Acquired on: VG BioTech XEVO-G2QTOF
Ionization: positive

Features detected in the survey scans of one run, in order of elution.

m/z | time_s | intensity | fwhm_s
369.205 | 761 | 1.9e2 | 4
363.139 | 761 | 1.6e2 | 4
102.092 | 761 | 1.5e2 | 13
365.177 | 762 | 2.2e2 | 5
381.169 | 762 | 2.0e2 | 9
817.518 | 762 | 1.7e2 | 6
275.131 | 763 | 1.3e2 | 4
321.142 | 763 | 1.3e2 | 9
246.122 | 763 | 1.3e2 | 4
817.533 | 763 | 2.0e2 | 5
231.101 | 763 | 1.9e2 | 3
565.147 | 764 | 1.5e2 | 4
139.918 | 764 | 1.4e2 | 4
124.085 | 765 | 4.4e2 | 5
246.115 | 765 | 2.8e2 | 5
526.230 | 765 | 1.4e2 | 5
335.155 | 767 | 1.8e2 | 6
174.956 | 768 | 4.3e2 | 5
141.956 | 768 | 3.7e2 | 6
98.962 | 768 | 2.4e2 | 3
100.509 | 768 | 1.8e2 | 4
170.966 | 769 | 3.9e2 | 2
256.915 | 769 | 3.6e2 | 5
228.973 | 769 | 2.7e2 | 2
117.960 | 769 | 2.6e2 | 4
289.978 | 769 | 2.5e2 | 5
102.034 | 770 | 2.7e2 | 7
169.086 | 770 | 1.4e2 | 10
114.017 | 770 | 2.5e2 | 4
153.957 | 770 | 1.6e2 | 8
137.963 | 771 | 4.1e2 | 8
125.964 | 771 | 3.0e2 | 3
102.015 | 771 | 2.3e2 | 4
154.968 | 772 | 4.1e2 | 6
109.520 | 772 | 1.9e2 | 4
168.998 | 772 | 1.3e2 | 6
140.949 | 773 | 3.1e2 | 5
181.978 | 773 | 2.4e2 | 3
166.954 | 773 | 1.7e2 | 4
179.990 | 773 | 1.6e2 | 4
166.983 | 773 | 1.5e2 | 6
150.987 | 773 | 1.5e2 | 3
172.959 | 773 | 2.2e2 | 5
199.990 | 773 | 1.7e2 | 3
286.903 | 775 | 1.5e2 | 5
160.983 | 775 | 3.8e2 | 3
249.913 | 775 | 3.7e2 | 4
258.906 | 775 | 2.9e2 | 3
353.840 | 775 | 2.6e2 | 1
257.913 | 775 | 1.8e2 | 2
249.907 | 775 | 2.5e2 | 4
253.905 | 775 | 2.3e2 | 3
199.985 | 775 | 2.1e2 | 3
149.927 | 775 | 2.0e2 | 2
161.981 | 775 | 1.8e2 | 8
243.888 | 775 | 1.7e2 | 3
214.897 | 775 | 1.6e2 | 9
356.839 | 775 | 1.5e2 | 3
283.915 | 776 | 2.9e2 | 1
341.811 | 776 | 2.6e2 | 3
243.884 | 776 | 2.5e2 | 2
258.883 | 776 | 2.4e2 | 1
250.914 | 776 | 1.8e2 | 5
252.919 | 776 | 1.3e2 | 3
286.917 | 776 | 1.3e2 | 4
111.986 | 776 | 1.7e2 | 2
166.979 | 776 | 1.5e2 | 4
285.908 | 776 | 1.3e2 | 1
143.039 | 777 | 3.4e2 | 12
127.974 | 777 | 1.6e2 | 3
149.931 | 777 | 2.1e2 | 5
213.889 | 777 | 1.6e2 | 7
170.971 | 777 | 1.6e2 | 6
158.987 | 777 | 1.4e2 | 12
126.955 | 777 | 1.3e2 | 4
144.984 | 777 | 4.2e2 | 4
242.886 | 777 | 2.6e2 | 3
115.964 | 777 | 2.2e2 | 3
190.482 | 777 | 1.3e2 | 7
171.994 | 778 | 4.0e2 | 2
170.966 | 778 | 2.5e2 | 9
172.955 | 779 | 1.9e2 | 15
234.959 | 779 | 1.7e2 | 5
114.963 | 779 | 1.4e2 | 10
111.984 | 780 | 3.4e2 | 12
90.508 | 780 | 3.2e2 | 4
102.013 | 780 | 3.0e2 | 17
174.957 | 780 | 1.5e2 | 3
153.011 | 780 | 1.5e2 | 9
155.990 | 780 | 1.4e2 | 6
283.910 | 780 | 1.3e2 | 3
181.978 | 780 | 2.7e2 | 8
137.989 | 780 | 2.6e2 | 9
219.926 | 780 | 2.2e2 | 10
112.517 | 780 | 1.8e2 | 6
143.954 | 780 | 1.7e2 | 6
170.466 | 780 | 1.6e2 | 9
186.983 | 783 | 4.0e2 | 10
90.008 | 783 | 2.9e2 | 5
170.470 | 783 | 2.4e2 | 7
